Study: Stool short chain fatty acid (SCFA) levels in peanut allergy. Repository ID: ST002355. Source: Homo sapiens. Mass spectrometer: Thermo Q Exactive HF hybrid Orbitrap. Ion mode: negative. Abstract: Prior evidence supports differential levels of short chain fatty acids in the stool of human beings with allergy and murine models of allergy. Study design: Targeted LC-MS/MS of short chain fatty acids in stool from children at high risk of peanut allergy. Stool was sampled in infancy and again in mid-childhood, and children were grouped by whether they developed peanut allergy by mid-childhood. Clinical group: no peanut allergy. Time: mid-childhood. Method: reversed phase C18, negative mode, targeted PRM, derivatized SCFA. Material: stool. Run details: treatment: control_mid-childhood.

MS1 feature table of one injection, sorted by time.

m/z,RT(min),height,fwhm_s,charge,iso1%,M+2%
240.9030,5.27,6.4e3,4,-,-,-
172.9574,5.27,5.8e3,4,-,-,-
358.8204,5.28,7.2e3,27,-,-,-
235.8617,5.28,2.0e4,3,-,-,-
170.8703,5.28,8.0e3,24,-,-,-
285.1714,5.29,8.9e3,2,-,-,-
307.9169,5.29,6.3e3,21,-,-,-
240.8710,5.29,5.8e3,18,-,-,-
177.9405,5.29,5.5e3,3,-,-,-
333.9386,5.29,5.4e3,2,-,-,-
254.9901,5.29,6.5e3,12,-,-,-
346.1243,5.30,1.9e4,2,-,-,-
291.0079,5.30,1.7e4,2,-,-,-
222.0520,5.30,1.4e4,2,-,-,-
263.1042,5.30,7.5e3,26,-,-,-
456.2508,5.30,7.4e3,2,-,-,-
245.1608,5.30,6.6e3,2,-,-,-
212.9108,5.30,6.6e3,27,-,-,-
237.0356,5.30,6.4e3,10,-,-,-
239.1290,5.30,6.3e3,22,-,-,-
283.9298,5.30,6.0e3,6,-,-,-
165.0551,5.30,5.7e3,2,-,-,-
235.9913,5.30,1.9e4,2,-,-,-
207.9848,5.30,9.1e3,2,-,-,-
200.9193,5.30,7.6e3,27,-,-,-
317.8310,5.30,7.1e3,30,-,-,-
181.9373,5.30,6.3e3,24,-,-,-
237.9077,5.31,6.4e3,11,-,-,-
227.9129,5.31,6.2e3,14,-,-,-
222.8992,5.31,5.9e3,6,-,-,-
174.8284,5.31,7.5e3,3,-,-,-
301.9349,5.31,7.0e3,10,-,-,-
262.8927,5.31,6.6e3,19,-,-,-
218.8666,5.31,5.5e3,8,-,-,-
174.9145,5.32,8.0e3,51,-,-,-
397.8267,5.32,5.8e3,3,-,-,-
232.9150,5.32,2.6e4,22,-,-,-
235.8633,5.32,1.8e4,2,-,-,-
263.8559,5.32,6.7e3,15,-,-,-
252.9968,5.32,6.5e3,4,-,-,-
331.0230,5.32,5.7e3,2,-,-,-
182.9882,5.32,5.7e3,2,-,-,-
235.0037,5.33,7.4e3,23,-,-,-
236.8875,5.33,5.9e3,19,-,-,-
290.8543,5.34,6.5e3,3,-,-,-
222.9157,5.34,6.3e3,3,-,-,-
255.8821,5.34,6.2e3,6,-,-,-
235.9899,5.34,2.0e4,3,-,-,-
207.9842,5.34,1.0e4,3,-,-,-
174.9970,5.34,7.1e3,5,-,-,-
256.8224,5.34,7.0e3,16,-,-,-
238.0833,5.34,8.6e3,4,-,-,-
353.8571,5.34,5.8e3,12,-,-,-
220.9500,5.34,5.6e3,5,-,-,-
331.1094,5.35,9.5e3,4,-,-,-
319.8882,5.35,6.3e3,7,-,-,-
208.8400,5.35,6.1e3,6,-,-,-
200.9330,5.35,5.9e3,6,-,-,-
304.0903,5.35,1.3e4,3,-,-,-
187.0972,5.35,7.7e3,5,-,-,-
266.0982,5.35,5.9e3,2,-,-,-
184.9180,5.36,8.4e3,2,-,-,-
328.0906,5.36,6.5e3,2,-,-,-
191.9314,5.36,5.9e3,5,-,-,-
227.1290,5.36,5.8e3,2,-,-,-
265.9512,5.36,1.1e4,59,-,-,-
301.0715,5.36,7.1e3,3,-,-,-
150.9337,5.36,6.3e3,28,-,-,-
175.1162,5.37,7.8e3,3,-,-,-
283.0876,5.37,7.7e3,3,-,-,-
320.9043,5.37,6.5e3,11,-,-,-
179.0346,5.37,5.9e3,13,-,-,-
281.0260,5.37,5.4e3,9,-,-,-
235.8617,5.38,2.0e4,4,-,-,-
172.0974,5.38,6.5e3,3,-,-,-
411.8556,5.38,5.6e3,2,-,-,-
290.0537,5.38,2.7e4,3,-,-,-
164.8355,5.38,7.0e3,27,-,-,-
291.0079,5.38,6.3e3,2,-,-,-
296.8908,5.39,6.7e3,24,-,-,-
252.9969,5.39,5.8e3,3,-,-,-
266.9244,5.39,6.7e3,12,-,-,-
187.0384,5.39,5.9e3,8,-,-,-
169.0501,5.39,5.8e3,18,-,-,-
298.1049,5.40,5.9e3,1,-,-,-
259.8827,5.40,5.9e3,1,-,-,-
168.9805,5.40,5.8e3,9,-,-,-
230.9139,5.40,5.7e3,2,-,-,-
174.9973,5.41,7.1e3,4,-,-,-
357.8581,5.41,6.2e3,10,-,-,-
174.8285,5.41,6.1e3,8,-,-,-
392.8473,5.41,5.5e3,6,-,-,-
235.9912,5.41,2.0e4,4,-,-,-
207.9848,5.41,9.5e3,3,-,-,-
341.9063,5.41,5.9e3,10,-,-,-
209.9294,5.41,5.4e3,11,-,-,-
389.8920,5.41,5.4e3,2,-,-,-
222.9837,5.42,8.8e3,31,-,-,-
252.9967,5.42,6.2e3,2,-,-,-
411.8557,5.43,5.6e3,7,-,-,-
184.9181,5.44,8.1e3,7,-,-,-
174.9972,5.44,6.6e3,2,-,-,-
235.9909,5.45,1.9e4,3,-,-,-
207.0121,5.45,9.6e3,3,-,-,-
207.9846,5.45,9.5e3,3,-,-,-
259.8976,5.45,6.5e3,29,-,-,-
197.0429,5.45,5.8e3,2,-,-,-
199.9361,5.45,6.7e3,12,-,-,-
287.0639,5.46,2.5e4,4,-,-,-
292.0557,5.46,1.9e4,4,-,-,-
336.8915,5.46,6.1e3,8,-,-,-
191.9313,5.46,5.7e3,2,-,-,-
235.8628,5.46,2.0e4,6,-,-,-
159.8862,5.46,6.9e3,13,-,-,-
239.8873,5.46,5.6e3,3,-,-,-
195.9274,5.46,5.6e3,6,-,-,-
251.0151,5.46,5.5e3,6,-,-,-
291.0080,5.47,6.3e3,4,-,-,-
320.9589,5.47,1.2e4,4,-,-,-
262.0419,5.47,1.1e4,3,-,-,-
187.0972,5.47,7.2e3,4,-,-,-
252.9964,5.47,5.8e3,3,-,-,-
322.9566,5.48,1.0e4,3,-,-,-
223.8482,5.48,7.5e3,12,-,-,-
287.0890,5.48,6.4e3,9,-,-,-
225.0648,5.48,6.3e3,2,-,-,-
319.8882,5.48,5.8e3,6,-,-,-
267.0102,5.48,1.0e4,74,-,-,-
228.9637,5.48,1.0e4,84,-,-,-
368.9909,5.48,6.9e3,3,-,-,-
233.0045,5.48,5.7e3,2,-,-,-
173.9959,5.48,5.6e3,6,-,-,-
249.0195,5.48,7.5e3,30,-,-,-
222.9158,5.48,6.5e3,3,-,-,-
235.9906,5.49,2.0e4,4,-,-,-
200.9330,5.49,6.2e3,6,-,-,-
207.9842,5.49,1.0e4,4,-,-,-
174.9968,5.49,7.2e3,4,-,-,-
281.0260,5.49,6.3e3,8,-,-,-
197.0429,5.49,6.2e3,4,-,-,-
180.0838,5.50,8.0e3,3,-,-,-
369.8618,5.50,5.7e3,3,-,-,-
175.9241,5.50,7.0e3,27,-,-,-
173.0814,5.51,2.7e4,5,-,-,-
363.8702,5.51,6.6e3,20,-,-,-
294.0351,5.51,6.4e3,3,-,-,-
174.8283,5.51,6.0e3,3,-,-,-
319.8102,5.51,6.0e3,12,-,-,-
269.0060,5.51,5.9e3,3,-,-,-
236.8577,5.51,5.7e3,3,-,-,-
298.1050,5.51,1.1e4,3,-,-,-
182.0453,5.51,1.0e4,11,-,-,-
304.9069,5.51,7.8e3,9,-,-,-
306.9040,5.51,5.5e3,4,-,-,-
181.0381,5.52,1.2e4,9,-,-,-
290.8544,5.52,5.5e3,2,-,-,-
247.8853,5.52,6.0e3,2,-,-,-
248.0293,5.53,1.4e4,8,-,-,-
266.9244,5.53,6.9e3,7,-,-,-
222.9063,5.53,6.2e3,16,-,-,-
237.9078,5.53,5.5e3,15,-,-,-
264.9098,5.53,5.4e3,2,-,-,-
235.8616,5.53,2.1e4,3,-,-,-
291.0080,5.53,7.0e3,5,-,-,-
193.8153,5.53,6.4e3,2,-,-,-
178.0254,5.53,6.1e3,6,-,-,-
278.9304,5.54,2.2e4,8,-,-,-
256.8224,5.54,6.3e3,8,-,-,-
191.9313,5.54,5.8e3,3,-,-,-
218.0152,5.55,1.8e4,9,-,-,-
263.8560,5.55,5.9e3,11,-,-,-
252.9966,5.55,6.6e3,5,-,-,-
228.9030,5.55,6.5e3,14,-,-,-
235.9906,5.56,2.0e4,7,-,-,-
174.9969,5.56,7.3e3,5,-,-,-
256.9555,5.56,7.0e3,7,-,-,-
168.9805,5.56,6.8e3,7,-,-,-
181.9315,5.56,6.5e3,2,-,-,-
222.8992,5.56,6.2e3,16,-,-,-
174.8284,5.56,5.7e3,2,-,-,-
377.8447,5.56,6.8e3,12,-,-,-
166.9262,5.56,7.3e3,6,-,-,-
310.0219,5.57,1.8e4,4,-,-,-
254.0668,5.57,1.5e4,4,-,-,-
206.8430,5.57,6.6e3,9,-,-,-
208.0727,5.57,5.8e3,8,-,-,-
233.8564,5.57,5.5e3,3,-,-,-
350.0307,5.57,1.1e4,4,-,-,-
342.0326,5.57,1.0e4,3,-,-,-
312.0191,5.57,6.5e3,3,-,-,-
349.0136,5.57,5.7e3,10,-,-,-
187.0384,5.57,5.6e3,8,-,-,-
253.0602,5.58,1.8e4,4,-,-,-
288.0399,5.58,1.4e4,4,-,-,-
234.0524,5.58,1.2e4,5,-,-,-
442.9917,5.58,9.3e3,4,-,-,-
288.9371,5.58,7.9e3,18,-,-,-
351.9886,5.58,2.1e4,4,-,-,-
235.8616,5.58,2.0e4,3,-,-,-
388.0384,5.58,9.2e3,4,-,-,-
